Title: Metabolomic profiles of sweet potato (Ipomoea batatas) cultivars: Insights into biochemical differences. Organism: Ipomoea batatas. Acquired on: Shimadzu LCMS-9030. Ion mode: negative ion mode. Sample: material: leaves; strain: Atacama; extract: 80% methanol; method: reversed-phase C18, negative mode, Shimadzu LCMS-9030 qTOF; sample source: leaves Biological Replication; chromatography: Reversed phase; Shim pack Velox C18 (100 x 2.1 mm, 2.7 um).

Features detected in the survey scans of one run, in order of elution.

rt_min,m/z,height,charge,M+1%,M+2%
6.35,574.7503,1.4e3,-,-,-
6.35,581.8957,1.2e3,-,-,-
6.35,593.8440,1.1e3,-,-,-
6.35,722.8747,1.1e3,-,-,-
6.35,723.2556,3.5e3,-,-,-
6.35,579.4439,3.2e3,2,92,-
6.35,722.4380,2.8e3,1,60,-
6.35,721.9674,2.6e3,2,71,-
6.35,576.0545,1.6e3,-,-,-
6.35,574.5138,1.3e3,-,-,-
6.35,575.6052,1.3e3,-,-,-
6.35,595.0481,1.3e3,2,55,-
6.35,723.5729,1.2e3,2,80,-
6.35,715.2449,1.1e3,-,-,-
6.35,595.3509,1.0e3,-,-,-
6.36,723.1019,3.5e3,-,-,-
6.36,579.4190,2.1e3,-,-,-
6.36,277.1542,2.1e3,-,-,-
6.36,580.1676,2.0e3,-,-,-
6.36,723.7937,2.0e3,-,-,-
6.36,722.0657,1.9e3,-,-,-
6.36,675.4405,1.5e3,-,-,-
6.36,721.8558,1.5e3,-,-,-
6.36,593.9185,1.4e3,-,-,-
6.36,723.6542,1.3e3,-,-,-
6.36,581.5122,1.3e3,1,55,-
6.36,711.4236,1.2e3,-,-,-
6.36,576.6312,1.2e3,-,-,-
6.36,576.0221,1.0e3,-,-,-
6.36,722.2708,2.5e3,2,52,-
6.36,722.1512,2.0e3,-,-,-
6.36,721.8337,1.6e3,-,-,-
6.36,576.5313,1.6e3,-,-,-
6.36,574.4255,1.3e3,-,-,-
6.36,593.9512,1.2e3,-,-,-
6.36,572.7093,9.7e2,-,-,-
6.37,580.9723,3.1e3,-,-,-
6.37,721.8980,1.9e3,-,-,-
6.37,723.7417,1.7e3,1,32,-
6.37,573.3027,1.6e3,-,-,-
6.37,576.5524,1.3e3,-,-,-
6.37,477.2869,1.3e3,-,-,-
6.37,719.1442,1.2e3,-,-,-
6.37,722.6845,1.1e3,-,-,-
6.37,574.3212,1.0e3,3,99,-
6.37,575.2949,1.4e3,-,-,-
6.37,594.0633,1.2e3,-,-,-
6.37,583.1692,1.0e3,-,-,-
6.37,579.1840,3.7e3,-,-,-
6.37,580.0036,3.3e3,-,-,-
6.37,575.4988,1.7e3,-,-,-
6.37,575.9247,1.6e3,-,-,-
6.37,724.1089,1.3e3,-,-,-
6.37,723.5089,1.2e3,2,62,-
6.37,575.6709,1.2e3,-,-,-
6.37,722.8423,1.2e3,-,-,-
6.38,580.5834,1.6e3,-,-,-
6.38,575.7899,1.6e3,-,-,-
6.38,574.4579,1.6e3,-,-,-
6.38,574.5405,1.5e3,-,-,-
6.38,729.2490,1.1e3,-,-,-
6.38,581.1792,1.1e3,-,-,-
6.38,722.1828,2.5e3,-,-,-
6.38,723.4750,2.0e3,-,-,-
6.38,594.8781,1.4e3,-,-,-
6.38,985.5419,1.1e3,-,-,-
6.38,595.3888,1.1e3,-,-,-
6.38,529.2932,1.0e3,-,-,-
6.38,461.2317,1.0e3,-,-,-
6.38,580.6984,9.8e2,-,-,-
6.39,579.8383,3.6e3,-,-,-
6.39,576.2048,1.7e3,-,-,-
6.39,574.5668,1.6e3,-,-,-
6.39,574.8289,1.5e3,-,-,-
6.39,721.8720,1.3e3,-,-,-
6.39,575.8966,1.2e3,-,-,-
6.39,445.2603,1.2e3,-,-,-
6.39,580.6660,1.1e3,-,-,-
6.39,580.9265,2.4e3,1,42,-
6.39,576.1590,1.8e3,-,-,-
6.39,576.7728,1.4e3,-,-,-
6.39,593.8870,9.9e2,3,94,-
6.39,565.2703,3.1e3,-,-,-
6.39,594.1443,1.7e3,-,-,-
6.39,574.8920,1.5e3,2,56,-
6.39,580.1996,1.3e3,-,-,-
6.39,575.5838,1.2e3,-,-,-
6.39,397.0419,1.2e3,-,-,-
6.39,594.8162,9.9e2,-,-,-
6.40,574.5966,3.3e3,-,-,-
6.40,579.8314,3.2e3,-,-,-
6.40,574.4922,1.7e3,3,83,-
6.40,575.3672,1.5e3,-,-,-
6.40,593.1808,2.5e3,-,-,-
6.40,576.3528,1.3e3,-,-,-
6.40,594.4356,1.2e3,-,-,-
6.40,574.4770,1.2e3,-,-,-
6.40,572.9226,1.0e3,-,-,-
6.41,593.1551,3.4e3,-,-,-
6.41,575.1642,2.5e3,-,-,-
6.41,576.8921,2.3e3,-,-,-
6.41,579.7711,2.0e3,1,53,-
6.41,722.1732,1.9e3,-,-,-
6.41,581.0031,1.7e3,-,-,-
6.41,576.8190,1.7e3,-,-,-
6.41,594.1094,1.7e3,-,-,-
6.41,594.8976,1.4e3,-,-,-
6.41,574.9295,1.7e3,-,-,-
6.41,277.1536,1.4e3,-,-,-
6.41,574.8587,1.4e3,-,-,-
6.41,575.7373,1.3e3,-,-,-
6.41,576.5961,1.3e3,-,-,-
6.41,581.6202,1.3e3,1,47,-
6.41,675.2649,1.2e3,-,-,-
6.41,573.6235,1.1e3,3,65,-
6.41,581.4209,1.0e3,-,-,-
6.41,722.7180,9.8e2,-,-,-
6.41,582.2810,2.2e3,-,-,-
6.41,575.9122,1.4e3,-,-,-
6.41,575.4382,1.4e3,-,-,-
6.41,572.8522,1.4e3,2,85,-
6.41,724.1289,1.2e3,-,-,-
6.42,576.3242,1.2e3,-,-,-
6.42,574.9942,1.2e3,-,-,-
6.42,579.6533,1.1e3,-,-,-
6.42,594.3873,1.1e3,-,-,-
6.42,405.2765,3.9e3,-,-,-
6.42,594.9880,1.6e3,1,44,-
6.42,593.8290,1.6e3,3,142,-
6.42,575.0636,1.4e3,-,-,-
6.42,838.2009,1.4e3,-,-,-
6.42,576.0821,1.2e3,-,-,-
6.42,572.2401,1.1e3,-,-,-
6.43,580.4758,2.4e3,-,-,-
6.43,574.9612,1.6e3,-,-,-
6.43,693.1994,1.5e3,-,-,-
6.43,574.6755,1.4e3,-,-,-
6.43,721.8120,1.4e3,-,-,-
6.43,593.9118,1.3e3,-,-,-
6.43,573.3004,1.3e3,-,-,-
6.43,578.5339,4.2e3,-,-,-
6.43,578.4779,3.0e3,-,-,-
6.43,576.6421,1.8e3,-,-,-
6.43,718.1990,1.7e3,1,61,-
6.43,575.4768,1.6e3,-,-,-
6.43,594.0521,1.1e3,-,-,-
6.43,576.8763,2.0e3,-,-,-
6.43,572.5085,1.2e3,-,-,-
6.43,725.2026,1.0e3,-,-,-
6.44,579.5091,2.3e3,3,150,-
6.44,580.5116,2.3e3,-,-,-
6.44,576.2562,2.1e3,-,-,-
6.44,575.2437,2.0e3,-,-,-
6.44,573.1166,1.7e3,-,-,-
6.44,576.6817,1.4e3,-,-,-
6.44,575.5954,1.3e3,-,-,-
6.44,575.0209,1.2e3,2,70,-
6.44,580.3202,1.2e3,-,-,-
6.44,572.6913,1.1e3,-,-,-
6.44,573.0391,1.1e3,3,109,-
6.44,572.8846,1.0e3,-,-,-
6.44,579.1897,3.7e3,-,-,-
6.44,578.7610,3.4e3,-,-,-
6.44,580.5476,1.9e3,-,-,-
6.44,581.0305,1.9e3,-,-,-
6.44,195.8109,1.7e3,-,-,-
6.44,574.7687,1.4e3,-,-,-
6.44,574.4135,1.3e3,-,-,-
6.45,733.2383,3.0e3,1,59,38
6.45,578.6727,2.6e3,-,-,-
6.45,677.1957,2.2e3,-,-,-
6.45,575.3239,1.6e3,-,-,-
6.45,575.6343,9.8e2,-,-,-
6.45,578.5057,3.8e3,-,-,-
6.45,580.4342,2.9e3,-,-,-
6.45,723.2080,2.2e3,-,-,-
6.45,197.8079,1.9e3,-,-,-
6.45,574.4989,1.8e3,-,-,-
6.45,593.8447,1.7e3,-,-,-
6.45,573.2053,1.6e3,3,86,-
6.45,579.6238,1.3e3,-,-,-
6.45,573.2524,1.2e3,-,-,-
6.45,582.0070,1.2e3,-,-,-
6.45,698.2324,1.0e3,-,-,-
6.45,580.0621,3.2e3,-,-,-
6.45,574.1884,2.4e3,-,-,-
6.45,574.7183,1.9e3,-,-,-
6.45,574.6423,1.8e3,2,76,-
6.45,574.2671,1.3e3,-,-,-
6.45,572.8333,1.3e3,-,-,-
6.45,575.2922,1.3e3,-,-,-
6.45,581.4775,1.2e3,-,-,-
6.45,698.3708,1.1e3,-,-,-
6.45,575.4268,1.1e3,-,-,-
6.45,679.1962,1.1e3,-,-,-
6.45,581.9552,9.8e2,-,-,-
6.46,576.2651,1.3e3,-,-,-
6.46,580.8439,1.6e3,-,-,-
6.46,681.2370,1.5e3,-,-,-
6.46,392.2641,1.4e3,-,-,-
6.46,580.6329,1.0e3,-,-,-
6.47,674.1506,1.8e3,1,36,99
6.47,572.9501,1.5e3,-,-,-
6.47,576.1453,1.1e3,-,-,-
6.47,576.1911,1.1e3,-,-,-
6.47,309.1743,3.0e3,-,-,-
6.47,574.7331,2.0e3,1,41,-
6.47,580.9546,1.9e3,-,-,-
6.47,575.1957,1.7e3,-,-,-
6.47,574.8938,1.3e3,-,-,-
6.47,593.3552,1.1e3,-,-,-
6.47,707.2281,1.0e3,-,-,-
6.47,697.3667,2.7e3,-,-,-
6.47,638.1733,2.7e3,1,35,78
6.47,579.8007,2.0e3,-,-,-
6.47,577.5138,1.8e3,-,-,-
6.47,574.5086,1.6e3,-,-,-
6.47,574.3285,1.0e3,-,-,-
6.48,602.1973,2.0e3,-,-,-
6.48,559.8991,3.0e3,-,-,-
6.48,279.1637,1.6e3,-,-,-
6.48,576.2527,1.4e3,-,-,-
6.48,576.8462,1.3e3,-,-,-
6.48,574.5670,1.3e3,-,-,-
6.48,576.4155,1.3e3,-,-,-
6.48,575.0243,1.2e3,-,-,-
6.49,577.6266,3.1e3,-,-,-
6.49,576.8290,1.5e3,-,-,-
6.49,574.3563,1.2e3,-,-,-
6.49,477.2742,1.1e3,-,-,-
6.49,566.2765,1.1e3,-,-,-
6.49,722.1837,1.1e3,-,-,-
6.49,551.4345,1.1e3,-,-,-
6.49,578.8505,3.5e3,-,-,-
6.49,559.4388,3.7e3,-,-,-
6.49,560.5568,1.3e3,-,-,-
6.49,572.5868,9.8e2,-,-,-
6.50,559.9291,2.9e3,-,-,-
6.50,560.1115,2.6e3,-,-,-
6.50,559.8819,1.2e3,-,-,-
6.50,561.2250,1.1e3,-,-,-
6.50,593.0961,1.1e3,-,-,-
6.50,559.4971,3.0e3,2,67,-
6.50,559.8659,2.7e3,3,87,-
6.50,559.6930,2.5e3,3,97,-
6.50,560.1665,2.3e3,-,-,-
6.50,559.6662,1.8e3,3,115,-
6.50,575.1893,1.4e3,-,-,-
6.50,582.0718,1.2e3,-,-,-
6.50,576.9210,1.2e3,-,-,-
6.50,551.3565,1.1e3,-,-,-
6.50,576.0861,1.1e3,-,-,-
6.50,501.6468,1.0e3,-,-,-
6.51,277.1498,3.5e3,-,-,-
6.51,577.7084,1.8e3,-,-,-
6.51,549.7760,1.3e3,-,-,-
6.51,596.2305,1.2e3,-,-,-
6.51,561.8737,1.0e3,-,-,-
6.51,566.3258,1.0e3,-,-,-
6.51,555.2754,3.6e3,-,-,-
6.51,574.7506,1.3e3,-,-,-
6.51,561.5832,1.2e3,-,-,-
6.51,574.6339,1.1e3,-,-,-
6.51,560.5032,1.0e3,-,-,-
6.51,569.2747,2.0e3,-,-,-
6.51,575.6628,1.5e3,-,-,-
6.51,562.5393,1.1e3,-,-,-
6.51,595.3894,1.1e3,-,-,-
6.51,560.6684,1.0e3,-,-,-
6.52,560.5568,1.3e3,-,-,-
6.52,594.9308,1.5e3,-,-,-
6.52,574.2499,1.5e3,-,-,-
6.52,576.9527,1.4e3,-,-,-
6.52,593.3458,1.4e3,-,-,-
6.52,580.1229,1.2e3,-,-,-
6.52,595.9627,1.2e3,-,-,-
6.52,605.1858,9.9e2,-,-,-
6.52,595.0825,9.8e2,-,-,-
6.53,578.3619,1.9e3,-,-,-
6.53,576.1997,1.4e3,-,-,-
6.53,562.9103,1.1e3,-,-,-
6.53,559.2518,2.7e3,-,-,-
6.53,593.9229,1.3e3,-,-,-
6.53,540.2361,1.1e3,-,-,-
6.53,595.4254,1.1e3,-,-,-
6.54,277.1546,3.0e3,-,-,-
6.54,579.9079,2.5e3,-,-,-
6.54,594.2010,1.5e3,-,-,-
6.54,579.8313,1.5e3,-,-,-
6.54,577.8312,2.9e3,-,-,-
6.54,593.2144,1.8e3,-,-,-
6.54,594.1345,1.6e3,-,-,-
6.54,594.9623,1.2e3,-,-,-
6.54,572.2405,1.1e3,-,-,-
6.54,595.1577,1.1e3,-,-,-
6.54,574.4878,1.1e3,-,-,-
6.54,559.9174,9.6e2,-,-,-
6.55,573.2462,2.5e3,-,-,-
6.55,593.1887,1.7e3,-,-,-
6.55,364.2500,3.6e3,-,-,-
6.55,595.1220,1.3e3,-,-,-
6.55,992.5865,1.3e3,-,-,-
6.55,594.8480,1.2e3,3,69,-
6.55,687.2324,3.2e3,-,-,-
6.55,594.0840,1.5e3,-,-,-
6.55,595.2357,1.1e3,-,-,-
6.55,549.8698,9.7e2,-,-,-
6.56,565.3236,1.2e3,-,-,-
6.56,578.1837,2.8e3,-,-,-
6.56,991.5830,1.8e3,-,-,-
6.56,551.4063,1.4e3,-,-,-
6.56,593.8837,1.4e3,-,-,-
6.57,542.2513,3.8e3,-,-,-
6.57,277.1603,2.2e3,-,-,-
6.57,365.2529,1.1e3,-,-,-
6.57,688.2355,1.7e3,-,-,-
6.57,596.2381,1.0e3,-,-,-
6.57,578.2187,2.2e3,-,-,-
6.57,663.2673,1.2e3,-,-,-
6.57,689.2354,1.2e3,-,-,-
6.58,593.1814,2.3e3,-,-,-
6.58,594.2242,1.8e3,-,-,-
6.58,593.9078,1.2e3,-,-,-
6.58,729.2492,1.2e3,-,-,-
6.58,550.0134,1.0e3,-,-,-
6.59,578.1547,3.6e3,-,-,-
6.59,662.2647,2.7e3,-,-,-
6.59,535.3139,2.3e3,1,34,-
6.59,594.1408,1.2e3,-,-,-
6.59,593.8187,1.1e3,-,-,-
6.59,567.2604,1.0e3,-,-,-
6.59,549.7756,2.6e3,-,-,-
6.59,578.0931,2.3e3,-,-,-
6.59,543.2547,1.2e3,-,-,-
6.59,651.2333,1.1e3,-,-,-
6.59,560.2258,2.1e3,-,-,-
6.59,579.1856,1.4e3,-,-,-
6.60,550.8513,1.4e3,-,-,-
6.60,988.5794,3.3e3,1,76,-
6.60,561.9242,1.7e3,-,-,-
6.60,551.9237,1.5e3,-,-,-
6.61,577.2145,2.6e3,-,-,-
6.61,560.2477,3.5e3,2,65,-
6.61,560.9507,3.4e3,-,-,-
6.61,560.1108,3.4e3,-,-,-
6.61,559.7441,2.1e3,-,-,-
6.61,562.4630,1.6e3,-,-,-
6.61,550.7991,1.4e3,-,-,-
6.61,562.3956,1.3e3,-,-,-
6.61,550.6815,1.1e3,-,-,-
6.61,551.7982,9.9e2,-,-,-
6.61,560.0313,4.3e3,-,-,-
6.61,277.1543,3.5e3,-,-,-
6.61,549.8610,1.9e3,2,46,-
6.61,562.4284,1.7e3,-,-,-
6.61,595.2322,1.4e3,-,-,-
6.61,603.3394,1.4e3,-,-,-
6.61,556.8733,1.3e3,-,-,-
6.62,559.8745,3.8e3,-,-,-
6.62,560.8928,3.8e3,-,-,-
6.62,612.2255,3.3e3,-,-,-
6.62,593.1364,3.1e3,-,-,-
6.62,515.3141,2.4e3,-,-,-
6.62,560.7813,2.1e3,-,-,-
6.62,578.1317,1.8e3,-,-,-
6.62,549.8005,1.4e3,-,-,-
6.62,562.1126,1.3e3,-,-,-
6.62,552.4433,1.1e3,-,-,-
6.62,990.5833,1.0e3,-,-,-
6.62,353.2009,4.1e3,1,32,-
6.62,560.1946,3.8e3,1,29,-
6.62,560.1657,3.8e3,2,45,-
6.62,560.0841,3.2e3,-,-,-
6.62,560.7228,2.5e3,2,50,-
6.62,549.9692,1.9e3,-,-,-
6.62,559.7597,1.8e3,-,-,-
6.62,253.0932,1.8e3,-,-,-
6.62,562.0687,1.5e3,-,-,-
6.62,556.2956,1.5e3,-,-,-
6.62,563.0142,1.4e3,-,-,-
6.63,560.8711,3.1e3,1,47,-
6.63,561.0050,2.9e3,-,-,-
6.63,562.0071,2.0e3,-,-,-
6.63,615.2376,1.8e3,-,-,-
6.63,562.5406,1.7e3,3,59,-
6.63,562.5007,1.4e3,-,-,-
6.63,558.2767,1.3e3,-,-,-
6.63,501.6468,1.2e3,-,-,-
6.63,758.3019,1.1e3,-,-,-
6.63,559.0968,1.1e3,-,-,-
6.63,559.6214,4.0e3,3,105,-
6.63,625.2991,3.1e3,1,41,-
6.63,561.8460,2.7e3,-,-,-
6.63,560.6422,2.7e3,3,130,-
6.63,559.7245,2.3e3,3,134,-
6.63,613.2917,2.0e3,-,-,-
6.63,550.9916,1.3e3,-,-,-
6.63,577.3413,9.6e2,-,-,-
6.63,559.6939,4.1e3,-,-,-
6.63,560.2784,3.9e3,-,-,-
